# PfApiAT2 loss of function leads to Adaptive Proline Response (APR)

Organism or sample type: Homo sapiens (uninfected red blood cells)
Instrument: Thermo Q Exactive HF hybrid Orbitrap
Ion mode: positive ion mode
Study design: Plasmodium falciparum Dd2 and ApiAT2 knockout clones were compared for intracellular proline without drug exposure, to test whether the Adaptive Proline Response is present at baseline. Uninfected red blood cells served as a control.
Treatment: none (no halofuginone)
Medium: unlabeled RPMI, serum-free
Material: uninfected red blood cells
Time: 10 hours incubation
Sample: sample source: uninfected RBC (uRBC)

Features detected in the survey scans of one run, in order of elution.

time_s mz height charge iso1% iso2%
850 722.048 2.7e5 - - -
850 689.451 2.5e5 - - -
851 688.319 4.3e5 - - -
851 755.147 3.4e5 - - -
851 794.996 3.4e5 - - -
851 717.144 3.1e5 - - -
851 722.237 3.1e5 - - -
851 720.430 2.9e5 3 76 -
851 798.106 4.1e5 - - -
851 788.907 4.1e5 - - -
851 758.398 4.0e5 - - -
851 758.348 3.6e5 - - -
851 754.945 3.4e5 - - -
851 751.245 3.4e5 3 129 -
851 722.331 2.7e5 3 79 -
852 788.657 3.9e5 - - -
852 794.839 3.8e5 - - -
852 788.057 3.1e5 - - -
852 798.684 2.6e5 - - -
852 722.094 3.3e5 - - -
852 719.330 2.5e5 - - -
852 754.393 2.5e5 - - -
852 720.046 2.5e5 - - -
852 787.956 3.9e5 - - -
852 796.211 3.8e5 - - -
852 788.108 3.4e5 2 80 -
852 758.296 3.1e5 - - -
852 799.787 2.8e5 - - -
853 787.909 5.6e5 - - -
853 798.052 3.9e5 - - -
853 758.199 3.7e5 2 79 -
853 797.998 3.6e5 - - -
853 795.470 2.7e5 - - -
853 788.807 4.6e5 - - -
853 796.366 3.4e5 - - -
853 752.388 3.0e5 - - -
853 214.099 2.5e5 - - -
853 757.797 2.9e5 - - -
853 796.263 2.7e5 - - -
853 688.501 6.8e5 - - -
853 756.496 3.8e5 - - -
853 788.856 3.7e5 - - -
854 757.047 7.5e5 - - -
854 797.523 2.8e5 - - -
854 658.740 2.7e5 - - -
854 789.060 2.6e5 - - -
854 798.525 2.4e5 - - -
855 787.807 4.4e5 - - -
855 756.996 3.5e5 - - -
855 758.049 3.4e5 - - -
855 758.098 3.1e5 2 76 -
855 214.079 2.8e5 - - -
855 754.345 2.7e5 - - -
855 751.338 3.8e5 - - -
855 799.312 2.7e5 - - -
855 757.700 2.6e5 - - -
856 788.057 3.3e5 - - -
856 658.826 3.0e5 - - -
856 721.047 3.8e5 1 43 -
856 756.448 2.8e5 - - -
856 796.154 3.0e5 - - -
856 798.365 2.5e5 - - -
856 789.108 4.6e5 - - -
856 797.472 3.2e5 - - -
857 755.247 2.9e5 - - -
858 721.143 6.3e5 - - -
858 788.955 4.3e5 - - -
858 796.419 2.8e5 - - -
858 720.330 2.5e5 - - -
858 750.435 4.2e5 - - -
858 751.245 4.0e5 - - -
859 796.841 4.2e5 - - -
859 751.292 3.8e5 - - -
859 717.280 2.9e5 - - -
859 688.728 2.7e5 - - -
859 757.398 6.7e5 - - -
859 751.387 3.2e5 - - -
859 214.099 2.6e5 - - -
860 787.857 3.3e5 - - -
860 772.553 3.1e5 - - -
860 751.532 2.7e5 - - -
861 796.420 3.3e5 - - -
861 214.079 2.8e5 - - -
861 758.099 2.5e5 1 35 -
862 787.858 3.6e5 - - -
862 787.908 4.2e5 - - -
862 688.592 2.9e5 - - -
862 750.389 3.0e5 - - -
862 789.008 2.8e5 - - -
862 717.373 2.4e5 - - -
863 721.333 4.0e5 - - -
863 788.708 2.7e5 - - -
863 688.500 2.7e5 - - -
863 214.100 2.9e5 - - -
863 686.050 3.1e5 - - -
863 735.623 2.6e5 3 180 -
864 788.208 2.7e5 - - -
864 797.370 2.5e5 - - -
864 736.003 2.9e5 - - -
864 788.956 2.6e5 - - -
